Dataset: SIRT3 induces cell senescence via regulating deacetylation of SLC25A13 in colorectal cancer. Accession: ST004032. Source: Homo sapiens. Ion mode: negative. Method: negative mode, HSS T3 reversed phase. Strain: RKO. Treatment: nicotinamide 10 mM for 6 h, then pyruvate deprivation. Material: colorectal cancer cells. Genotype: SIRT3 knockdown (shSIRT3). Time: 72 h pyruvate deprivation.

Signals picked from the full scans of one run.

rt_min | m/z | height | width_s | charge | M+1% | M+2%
10.93 | 761.514 | 2.6e5 | 46 | - | - | -
10.93 | 584.297 | 1.8e5 | 32 | - | - | -
10.93 | 213.014 | 1.8e5 | 8 | - | - | -
10.93 | 480.344 | 1.8e5 | 36 | - | - | -
10.93 | 259.155 | 1.7e5 | 4 | - | - | -
10.93 | 596.391 | 1.6e5 | 11 | - | - | -
10.94 | 506.323 | 4.1e5 | 70 | - | - | -
10.94 | 283.109 | 3.8e5 | 29 | - | - | -
10.96 | 297.118 | 9.0e5 | 5 | - | - | -
10.96 | 298.155 | 5.0e5 | 76 | - | - | -
10.96 | 251.113 | 4.8e5 | 5 | - | - | -
10.96 | 315.180 | 3.4e5 | 4 | - | - | -
10.96 | 481.040 | 3.2e5 | 4 | - | - | -
10.96 | 598.306 | 2.7e5 | 65 | - | - | -
10.96 | 950.500 | 1.9e5 | 51 | - | - | -
10.97 | 343.071 | 1.3e6 | 7 | 1 | 25 | -
10.97 | 787.530 | 7.0e5 | 79 | - | - | -
10.97 | 836.533 | 4.9e5 | 69 | - | - | -
10.97 | 811.529 | 4.2e5 | 61 | - | - | -
10.97 | 207.835 | 2.1e5 | 37 | - | - | -
10.99 | 540.329 | 1.0e6 | 60 | - | - | -
10.99 | 883.531 | 9.2e5 | 84 | - | - | -
10.99 | 439.151 | 6.7e5 | 5 | - | - | -
10.99 | 430.316 | 2.6e5 | 10 | - | - | -
10.99 | 559.285 | 2.0e5 | 19 | - | - | -
10.99 | 172.078 | 1.9e5 | 6 | - | - | -
10.99 | 205.838 | 1.8e5 | 27 | - | - | -
11.01 | 289.068 | 8.8e5 | 6 | - | - | -
11.01 | 760.511 | 5.8e5 | 65 | - | - | -
11.01 | 369.011 | 3.9e5 | 5 | - | - | -
11.01 | 177.090 | 3.2e5 | 5 | - | - | -
11.01 | 329.232 | 3.1e5 | 21 | - | - | -
11.01 | 323.167 | 1.6e5 | 33 | - | - | -
11.02 | 367.010 | 9.3e5 | 5 | - | - | -
11.02 | 290.196 | 4.2e5 | 6 | - | - | -
11.02 | 722.508 | 2.8e5 | 19 | - | - | -
11.02 | 887.554 | 2.4e5 | 70 | - | - | -
11.04 | 243.159 | 9.9e5 | 5 | - | - | -
11.04 | 555.271 | 3.8e5 | 75 | - | - | -
11.04 | 765.525 | 1.7e5 | 8 | - | - | -
11.06 | 258.152 | 1.1e6 | 15 | 1 | 13 | -
11.06 | 528.271 | 5.9e5 | 75 | - | - | -
11.06 | 483.271 | 4.8e5 | 66 | - | - | -
11.06 | 187.132 | 4.1e5 | 5 | - | - | -
11.06 | 494.287 | 2.6e5 | 7 | - | - | -
11.06 | 164.034 | 1.7e5 | 44 | - | - | -
11.07 | 309.173 | 1.0e6 | 41 | 1 | 16 | -
11.07 | 380.219 | 8.7e5 | 5 | - | - | -
11.07 | 526.292 | 2.9e5 | 59 | - | - | -
11.07 | 217.864 | 2.0e5 | 46 | - | - | -
11.07 | 152.033 | 1.8e5 | 10 | - | - | -
11.07 | 185.117 | 1.6e5 | 10 | - | - | -
11.07 | 795.547 | 1.6e5 | 11 | - | - | -
11.09 | 886.550 | 5.9e5 | 74 | - | - | -
11.09 | 470.287 | 5.2e5 | 4 | - | - | -
11.09 | 857.515 | 5.0e5 | 86 | - | - | -
11.09 | 290.853 | 3.1e5 | 103 | - | - | -
11.09 | 83.064 | 1.6e5 | 37 | - | - | -
11.09 | 859.527 | 1.6e5 | 24 | - | - | -
11.11 | 786.526 | 1.5e6 | 78 | - | - | -
11.11 | 619.286 | 1.1e6 | 59 | - | - | -
11.11 | 286.128 | 8.6e5 | 5 | - | - | -
11.11 | 422.230 | 7.4e5 | 5 | - | - | -
11.11 | 558.281 | 4.8e5 | 71 | - | - | -
11.11 | 529.274 | 2.2e5 | 71 | - | - | -
11.11 | 948.487 | 1.8e5 | 24 | - | - | -
11.11 | 92.289 | 1.6e5 | 39 | - | - | -
11.12 | 600.321 | 1.0e6 | 70 | - | - | -
11.12 | 810.526 | 8.5e5 | 79 | - | - | -
11.12 | 468.271 | 5.4e5 | 5 | - | - | -
11.12 | 445.185 | 4.9e5 | 6 | - | - | -
11.12 | 166.049 | 4.4e5 | 13 | - | - | -
11.12 | 582.281 | 2.7e5 | 48 | - | - | -
11.12 | 86.059 | 1.7e5 | 33 | - | - | -
11.14 | 193.085 | 3.2e5 | 4 | - | - | -
11.14 | 129.974 | 3.0e5 | 69 | - | - | -
11.14 | 197.806 | 2.5e5 | 31 | - | - | -
11.14 | 498.282 | 2.3e5 | 4 | - | - | -
11.14 | 149.059 | 2.3e5 | 6 | - | - | -
11.14 | 195.809 | 1.8e5 | 29 | - | - | -
11.14 | 147.066 | 1.7e5 | 7 | - | - | -
11.14 | 878.588 | 1.6e5 | 25 | - | - | -
11.14 | 88.038 | 1.6e5 | 11 | - | - | -
11.16 | 510.281 | 1.8e6 | 7 | 1 | 29 | -
11.16 | 299.918 | 1.9e5 | 30 | - | - | -
11.17 | 556.323 | 9.1e5 | 5 | 1 | 29 | -
11.17 | 448.305 | 6.2e5 | 5 | - | - | -
11.17 | 473.180 | 5.2e5 | 7 | 1 | 28 | -
11.17 | 331.248 | 5.1e5 | 6 | - | - | -
11.17 | 554.287 | 3.6e5 | 39 | - | - | -
11.17 | 511.303 | 3.0e5 | 62 | - | - | -
11.17 | 528.307 | 1.8e5 | 30 | - | - | -
11.19 | 436.281 | 5.1e5 | 22 | - | - | -
11.19 | 635.258 | 2.2e5 | 79 | - | - | -
11.19 | 494.323 | 2.0e5 | 32 | - | - | -
11.19 | 89.510 | 1.7e5 | 15 | - | - | -
11.19 | 353.232 | 1.6e5 | 13 | - | - | -
11.20 | 481.255 | 4.3e5 | 99 | - | - | -
11.20 | 620.290 | 4.2e5 | 50 | - | - | -
11.20 | 807.583 | 4.1e5 | 58 | - | - | -
11.20 | 829.640 | 3.3e5 | 53 | - | - | -
11.20 | 833.602 | 3.3e5 | 47 | - | - | -
11.20 | 446.229 | 3.0e5 | 7 | - | - | -
11.20 | 556.268 | 1.9e5 | 59 | - | - | -
11.20 | 724.525 | 1.8e5 | 17 | - | - | -
11.20 | 89.286 | 1.6e5 | 24 | - | - | -
11.22 | 282.206 | 2.0e6 | 5 | 1 | 18 | -
11.22 | 779.560 | 1.2e6 | 67 | - | - | -
11.22 | 241.143 | 1.0e6 | 4 | - | - | -
11.22 | 764.577 | 7.6e5 | 62 | 1 | 48 | -
11.22 | 884.534 | 5.1e5 | 81 | - | - | -
11.22 | 673.375 | 4.4e5 | 4 | - | - | -
11.22 | 526.256 | 3.1e5 | 52 | - | - | -
11.22 | 509.342 | 2.2e5 | 38 | - | - | -
11.22 | 795.548 | 1.6e5 | 16 | - | - | -
11.24 | 534.282 | 5.2e5 | 5 | - | - | -
11.24 | 96.836 | 5.1e5 | 4 | - | - | -
11.24 | 854.586 | 3.2e5 | 54 | - | - | -
11.24 | 872.561 | 2.7e5 | 50 | - | - | -
11.24 | 507.290 | 2.6e5 | 24 | - | - | -
11.24 | 507.271 | 2.1e5 | 70 | - | - | -
11.24 | 437.285 | 1.8e5 | 10 | - | - | -
11.25 | 566.344 | 1.2e6 | 48 | - | - | -
11.25 | 214.133 | 8.0e5 | 7 | - | - | -
11.25 | 227.127 | 7.3e5 | 6 | - | - | -
11.25 | 299.148 | 5.1e5 | 5 | - | - | -
11.25 | 321.131 | 4.6e5 | 4 | - | - | -
11.25 | 469.255 | 3.9e5 | 46 | - | - | -
11.25 | 399.073 | 3.7e5 | 4 | - | - | -
11.25 | 550.349 | 2.0e5 | 61 | - | - | -
11.25 | 727.545 | 1.7e5 | 30 | - | - | -
11.27 | 293.178 | 6.4e5 | 33 | - | - | -
11.27 | 351.216 | 6.2e5 | 6 | - | - | -
11.27 | 313.237 | 5.8e5 | 10 | - | - | -
11.27 | 552.271 | 3.3e5 | 57 | - | - | -
11.27 | 596.391 | 2.3e5 | 42 | - | - | -
11.27 | 687.540 | 2.1e5 | 27 | - | - | -
11.27 | 792.601 | 1.8e5 | 50 | - | - | -
11.29 | 621.302 | 3.5e5 | 43 | 1 | 44 | -
11.29 | 595.287 | 2.5e5 | 56 | - | - | -
11.29 | 84.027 | 2.2e5 | 16 | - | - | -
11.30 | 567.347 | 4.2e5 | 41 | - | - | -
11.30 | 91.028 | 2.3e5 | 30 | - | - | -
11.32 | 522.282 | 1.7e6 | 65 | - | - | -
11.32 | 506.287 | 5.8e5 | 81 | - | - | -
11.32 | 546.282 | 5.1e5 | 7 | - | - | -
11.32 | 497.347 | 5.1e5 | 6 | - | - | -
11.32 | 789.581 | 3.9e5 | 58 | - | - | -
11.32 | 752.531 | 3.3e5 | 43 | - | - | -
11.32 | 554.380 | 3.1e5 | 25 | - | - | -
11.32 | 822.526 | 2.4e5 | 53 | - | - | -
11.32 | 601.324 | 2.4e5 | 66 | - | - | -
11.32 | 329.232 | 2.3e5 | 15 | - | - | -
11.32 | 857.667 | 1.8e5 | 37 | - | - | -
11.34 | 353.047 | 9.6e5 | 5 | - | - | -
11.34 | 187.132 | 6.4e5 | 6 | - | - | -
11.34 | 816.572 | 4.3e5 | 63 | - | - | -
11.34 | 257.175 | 2.7e5 | 8 | - | - | -
11.34 | 815.554 | 2.5e5 | 39 | - | - | -
11.34 | 93.033 | 2.1e5 | 25 | - | - | -
11.34 | 309.152 | 1.7e5 | 8 | - | - | -
11.35 | 806.579 | 1.8e6 | 69 | - | - | -
11.35 | 814.593 | 2.5e5 | 49 | - | - | -
11.35 | 272.168 | 2.3e5 | 16 | - | - | -
11.35 | 92.289 | 2.0e5 | 46 | - | - | -
11.35 | 873.564 | 1.6e5 | 32 | - | - | -
11.37 | 791.597 | 7.8e5 | 58 | - | - | -
11.37 | 799.529 | 5.7e5 | 57 | - | - | -
11.37 | 415.316 | 3.9e5 | 5 | - | - | -
11.37 | 496.303 | 3.7e5 | 5 | - | - | -
11.37 | 792.531 | 2.9e5 | 67 | - | - | -
11.37 | 721.539 | 2.5e5 | 37 | - | - | -
11.37 | 765.524 | 1.7e5 | 6 | - | - | -
11.39 | 544.304 | 6.4e5 | 6 | 1 | 31 | -
11.39 | 523.285 | 5.0e5 | 50 | - | - | -
11.39 | 586.343 | 3.9e5 | 4 | - | - | -
11.39 | 353.232 | 2.0e5 | 15 | - | - | -
11.40 | 509.286 | 1.1e6 | 102 | - | - | -
11.40 | 855.656 | 5.4e5 | 71 | 1 | 60 | -
11.40 | 733.547 | 3.5e5 | 68 | - | - | -
11.40 | 225.148 | 2.2e5 | 7 | - | - | -
11.40 | 812.537 | 2.1e5 | 64 | - | - | -
11.40 | 131.035 | 1.9e5 | 15 | - | - | -
11.40 | 269.138 | 1.7e5 | 4 | - | - | -
11.40 | 622.406 | 1.6e5 | 7 | - | - | -
11.40 | 773.579 | 1.6e5 | 34 | - | - | -
11.42 | 827.561 | 6.3e5 | 55 | - | - | -
11.42 | 287.222 | 5.1e5 | 6 | - | - | -
11.42 | 853.576 | 3.8e5 | 50 | - | - | -
11.42 | 844.529 | 3.6e5 | 37 | 1 | 43 | -
11.42 | 333.134 | 2.4e5 | 28 | - | - | -
11.42 | 856.603 | 2.3e5 | 62 | - | - | -
11.42 | 435.250 | 2.0e5 | 69 | - | - | -
11.42 | 819.550 | 1.9e5 | 58 | - | - | -
11.42 | 792.569 | 1.8e5 | 31 | - | - | -
11.44 | 424.245 | 1.4e6 | 5 | - | - | -
11.44 | 832.597 | 1.0e6 | 69 | - | - | -
11.44 | 597.302 | 8.3e5 | 81 | - | - | -
11.44 | 688.490 | 8.3e5 | 97 | - | - | -
11.44 | 508.339 | 6.2e5 | 36 | - | - | -
11.44 | 722.495 | 4.2e5 | 48 | - | - | -
11.44 | 794.544 | 3.5e5 | 42 | - | - | -
11.44 | 537.300 | 3.4e5 | 22 | - | - | -
11.44 | 818.587 | 2.9e5 | 44 | - | - | -
11.44 | 812.578 | 2.1e5 | 48 | - | - | -
11.44 | 147.066 | 1.8e5 | 15 | - | - | -
11.44 | 553.368 | 1.6e5 | 13 | - | - | -
11.45 | 720.535 | 6.1e5 | 61 | - | - | -
11.45 | 494.251 | 3.1e5 | 62 | - | - | -
11.45 | 91.028 | 2.0e5 | 11 | - | - | -
11.45 | 117.054 | 1.7e5 | 11 | - | - | -
11.45 | 750.578 | 1.7e5 | 36 | - | - | -
11.45 | 267.152 | 1.6e5 | 21 | - | - | -
11.47 | 790.593 | 1.6e6 | 68 | - | - | -
11.47 | 718.526 | 3.2e5 | 32 | - | - | -
11.47 | 463.281 | 2.9e5 | 63 | - | - | -
11.48 | 715.509 | 9.9e5 | 66 | - | - | -
11.48 | 173.924 | 9.0e5 | 43 | - | - | -
11.48 | 267.143 | 7.2e5 | 48 | - | - | -
11.48 | 689.493 | 3.9e5 | 62 | - | - | -
11.48 | 712.490 | 2.7e5 | 61 | - | - | -
11.48 | 327.216 | 2.1e5 | 10 | - | - | -
11.48 | 760.546 | 2.1e5 | 52 | - | - | -
11.48 | 211.133 | 2.0e5 | 7 | - | - | -
11.48 | 817.613 | 1.9e5 | 37 | - | - | -
11.48 | 818.551 | 1.9e5 | 37 | - | - | -
11.48 | 437.266 | 1.7e5 | 78 | - | - | -
11.48 | 306.075 | 1.6e5 | 7 | - | - | -
11.50 | 790.556 | 6.9e5 | 67 | - | - | -
11.50 | 780.563 | 3.6e5 | 44 | - | - | -
11.50 | 207.137 | 3.0e5 | 6 | - | - | -
11.50 | 462.297 | 2.9e5 | 18 | - | - | -
11.50 | 502.269 | 2.9e5 | 4 | - | - | -
11.50 | 793.532 | 2.8e5 | 66 | - | - | -
11.50 | 283.190 | 2.7e5 | 21 | - | - | -
11.50 | 814.557 | 2.3e5 | 46 | - | - | -
11.50 | 723.498 | 2.1e5 | 41 | - | - | -
11.52 | 762.562 | 1.3e6 | 59 | 1 | 54 | -
11.52 | 740.521 | 5.3e5 | 49 | - | - | -
11.52 | 763.529 | 3.1e5 | 60 | - | - | -
11.52 | 598.343 | 2.8e5 | 4 | - | - | -
11.52 | 89.510 | 2.2e5 | 41 | - | - | -
11.52 | 572.291 | 1.8e5 | 30 | - | - | -
11.53 | 266.150 | 2.0e6 | 48 | - | - | -
11.53 | 800.542 | 1.9e6 | 76 | 1 | 54 | -
11.53 | 719.532 | 1.5e6 | 63 | - | - | -
11.53 | 569.271 | 8.6e5 | 40 | 1 | 33 | -
11.53 | 496.266 | 8.4e5 | 32 | 1 | 25 | -
11.53 | 852.572 | 7.8e5 | 77 | - | - | -
11.53 | 850.557 | 5.8e5 | 74 | - | - | -
11.53 | 89.399 | 4.4e5 | 70 | - | - | -
11.53 | 89.175 | 3.9e5 | 66 | - | - | -
11.53 | 510.290 | 3.3e5 | 15 | - | - | -
11.53 | 490.329 | 2.8e5 | 34 | - | - | -
11.53 | 353.214 | 2.7e5 | 67 | - | - | -
11.53 | 285.206 | 2.4e5 | 37 | - | - | -
11.53 | 89.173 | 2.4e5 | 66 | - | - | -
11.53 | 86.060 | 2.3e5 | 48 | - | - | -
11.53 | 89.397 | 2.2e5 | 69 | - | - | -
11.53 | 89.286 | 2.0e5 | 36 | - | - | -
11.53 | 84.027 | 1.9e5 | 15 | - | - | -
11.53 | 228.993 | 1.9e5 | 57 | - | - | -
11.55 | 828.573 | 1.4e6 | 76 | 1 | 51 | -
11.55 | 824.542 | 1.3e6 | 59 | 1 | 51 | -
11.55 | 788.540 | 9.0e5 | 71 | 1 | 56 | -
11.55 | 524.297 | 8.4e5 | 24 | 1 | 26 | -
11.55 | 772.510 | 7.1e5 | 64 | 1 | 46 | -
11.55 | 534.354 | 6.5e5 | 37 | - | - | -
11.55 | 96.836 | 5.7e5 | 5 | - | - | -
11.55 | 86.284 | 4.9e5 | 69 | - | - | -
11.55 | 552.365 | 3.6e5 | 113 | - | - | -
11.55 | 791.560 | 3.4e5 | 62 | - | - | -
11.55 | 630.370 | 3.2e5 | 5 | - | - | -
11.55 | 838.593 | 2.9e5 | 38 | - | - | -
11.55 | 736.547 | 2.9e5 | 49 | - | - | -
11.55 | 686.474 | 2.8e5 | 48 | - | - | -
11.55 | 86.282 | 2.8e5 | 58 | - | - | -
11.55 | 612.312 | 2.6e5 | 5 | - | - | -
11.55 | 848.472 | 2.2e5 | 29 | - | - | -
11.55 | 570.320 | 2.2e5 | 5 | - | - | -
11.55 | 86.395 | 2.1e5 | 46 | - | - | -
11.55 | 876.502 | 2.1e5 | 42 | - | - | -
11.55 | 83.064 | 2.0e5 | 29 | - | - | -
11.55 | 544.265 | 1.6e5 | 12 | - | - | -
11.57 | 826.557 | 1.2e6 | 61 | - | - | -
11.57 | 798.526 | 1.1e6 | 57 | - | - | -
11.57 | 788.578 | 6.8e5 | 65 | - | - | -
11.57 | 287.222 | 4.6e5 | 5 | - | - | -
11.57 | 448.245 | 3.3e5 | 17 | - | - | -
11.57 | 821.566 | 3.0e5 | 58 | - | - | -
11.57 | 870.544 | 2.7e5 | 37 | - | - | -
11.57 | 360.274 | 2.5e5 | 4 | - | - | -
11.57 | 163.896 | 2.2e5 | 21 | - | - | -
11.57 | 876.572 | 2.1e5 | 47 | - | - | -
11.57 | 842.514 | 2.0e5 | 40 | - | - | -
11.57 | 874.486 | 1.9e5 | 34 | - | - | -
11.57 | 100.924 | 1.7e5 | 18 | - | - | -
11.57 | 819.590 | 1.7e5 | 27 | - | - | -
11.58 | 762.526 | 6.7e5 | 55 | - | - | -
11.58 | 215.008 | 4.6e5 | 63 | - | - | -
11.58 | 816.609 | 3.6e5 | 47 | - | - | -
11.60 | 640.398 | 3.9e5 | 4 | - | - | -
11.60 | 601.344 | 2.9e5 | 4 | - | - | -
11.60 | 817.576 | 2.8e5 | 57 | - | - | -
11.60 | 112.002 | 1.8e5 | 30 | - | - | -
11.60 | 83.169 | 1.6e5 | 20 | - | - | -
11.61 | 459.260 | 9.6e5 | 5 | 1 | 19 | -
11.61 | 437.239 | 8.4e5 | 5 | - | - | -
11.61 | 458.276 | 6.6e5 | 4 | - | - | -
11.61 | 410.220 | 5.8e5 | 4 | - | - | -
11.61 | 458.204 | 4.2e5 | 4 | - | - | -
11.61 | 492.179 | 3.7e5 | 4 | - | - | -
11.61 | 658.227 | 3.6e5 | 5 | - | - | -
11.61 | 636.347 | 2.4e5 | 31 | - | - | -
11.63 | 580.284 | 1.3e6 | 7 | 1 | 31 | -
11.63 | 502.269 | 1.1e6 | 5 | 1 | 24 | 33
11.63 | 584.227 | 1.1e6 | 5 | 1 | 33 | -
11.63 | 979.597 | 8.3e5 | 4 | 1 | 44 | -
11.63 | 571.287 | 5.7e5 | 84 | - | - | -
11.63 | 529.289 | 5.6e5 | 6 | - | - | -
11.63 | 887.549 | 5.1e5 | 6 | - | - | -
11.63 | 848.540 | 3.8e5 | 34 | 1 | 61 | -
11.63 | 612.222 | 2.7e5 | 4 | - | - | -
11.63 | 660.229 | 2.6e5 | 4 | - | - | -
11.63 | 271.190 | 2.4e5 | 5 | - | - | -
11.63 | 328.212 | 2.1e5 | 4 | - | - | -
11.63 | 1035.659 | 1.9e5 | 5 | - | - | -
11.65 | 536.297 | 1.3e6 | 21 | - | - | -
11.65 | 917.560 | 5.4e5 | 4 | - | - | -
11.65 | 253.216 | 5.1e5 | 6 | - | - | -
11.65 | 746.494 | 4.3e5 | 46 | - | - | -
11.65 | 851.560 | 3.6e5 | 73 | - | - | -
11.65 | 438.261 | 2.2e5 | 4 | - | - | -
11.65 | 732.446 | 1.8e5 | 4 | - | - | -
11.66 | 582.303 | 9.8e5 | 6 | 1 | 31 | -
11.66 | 467.284 | 3.2e5 | 4 | - | - | -
11.66 | 558.331 | 2.1e5 | 34 | - | - | -
11.66 | 736.488 | 1.6e5 | 9 | - | - | -
11.68 | 586.313 | 7.8e5 | 5 | 1 | 28 | -
11.68 | 563.316 | 5.6e5 | 11 | - | - | -
11.68 | 535.358 | 2.0e5 | 36 | - | - | -
11.70 | 195.137 | 7.0e5 | 5 | - | - | -
11.70 | 313.237 | 4.7e5 | 20 | - | - | -
11.70 | 243.195 | 3.5e5 | 9 | - | - | -
11.71 | 528.287 | 4.4e5 | 5 | - | - | -
11.71 | 285.206 | 3.9e5 | 7 | - | - | -
11.71 | 499.312 | 2.3e5 | 4 | - | - | -
11.73 | 201.148 | 1.7e5 | 6 | - | - | -
11.73 | 199.096 | 1.6e5 | 14 | - | - | -
11.75 | 562.313 | 1.5e6 | 11 | - | - | -
11.75 | 526.313 | 6.7e5 | 6 | 1 | 30 | -
11.75 | 269.175 | 2.0e5 | 5 | - | - | -
11.75 | 553.369 | 1.9e5 | 12 | - | - | -
11.75 | 878.588 | 1.8e5 | 15 | - | - | -
11.76 | 550.186 | 9.9e5 | 5 | 1 | 24 | -
11.76 | 632.318 | 5.5e5 | 5 | - | - | -
11.76 | 556.323 | 4.7e5 | 5 | - | - | -
11.76 | 820.567 | 4.0e5 | 59 | - | - | -
11.76 | 943.577 | 3.8e5 | 7 | - | - | -
11.76 | 466.329 | 2.8e5 | 22 | - | - | -
11.76 | 720.480 | 2.2e5 | 43 | - | - | -
11.78 | 518.248 | 1.1e6 | 5 | 1 | 26 | -
11.78 | 408.250 | 1.1e6 | 5 | - | - | -
11.78 | 550.313 | 2.5e5 | 6 | - | - | -
11.78 | 404.149 | 2.5e5 | 9 | - | - | -
11.80 | 414.321 | 6.5e5 | 10 | 1 | 31 | -
11.80 | 438.261 | 5.5e5 | 5 | - | - | -
11.80 | 241.180 | 2.1e5 | 7 | - | - | -
11.81 | 84.949 | 1.3e6 | 51 | - | - | -
11.81 | 266.102 | 8.6e5 | 5 | - | - | -
11.81 | 265.180 | 5.3e5 | 4 | - | - | -
11.81 | 311.222 | 3.5e5 | 29 | - | - | -
11.81 | 215.164 | 3.5e5 | 5 | - | - | -
11.81 | 430.316 | 2.0e5 | 8 | - | - | -
11.81 | 687.540 | 1.9e5 | 13 | - | - | -
11.81 | 736.513 | 1.6e5 | 12 | - | - | -
11.83 | 259.096 | 8.2e5 | 5 | - | - | -
11.83 | 656.318 | 3.5e5 | 5 | - | - | -
11.84 | 528.286 | 1.2e6 | 7 | - | - | -
11.84 | 286.183 | 7.7e5 | 10 | 1 | 21 | -
11.84 | 555.303 | 5.3e5 | 8 | - | - | -
11.84 | 530.281 | 4.3e5 | 7 | - | - | -
11.84 | 638.238 | 2.6e5 | 12 | - | - | -
11.84 | 576.269 | 2.3e5 | 7 | - | - | -
11.86 | 606.300 | 1.4e6 | 8 | 1 | 31 | -
11.86 | 1031.628 | 1.2e6 | 6 | 1 | 46 | -
11.86 | 339.165 | 3.6e5 | 4 | - | - | -
11.86 | 684.242 | 2.8e5 | 13 | - | - | -
11.86 | 576.340 | 2.0e5 | 7 | - | - | -
11.86 | 554.308 | 1.7e5 | 5 | - | - | -
11.86 | 134.579 | 1.7e5 | 4 | - | - | -
11.88 | 610.243 | 9.6e5 | 7 | 1 | 39 | -
11.88 | 993.592 | 4.6e5 | 4 | 1 | 55 | -
11.88 | 568.264 | 3.8e5 | 7 | - | - | -
11.88 | 582.339 | 2.7e5 | 9 | - | - | -
11.88 | 600.201 | 2.7e5 | 5 | - | - | -
11.88 | 633.322 | 2.2e5 | 9 | - | - | -
11.89 | 315.253 | 7.1e5 | 6 | - | - | -
11.89 | 608.319 | 4.3e5 | 6 | - | - | -
11.89 | 412.191 | 3.7e5 | 22 | - | - | -
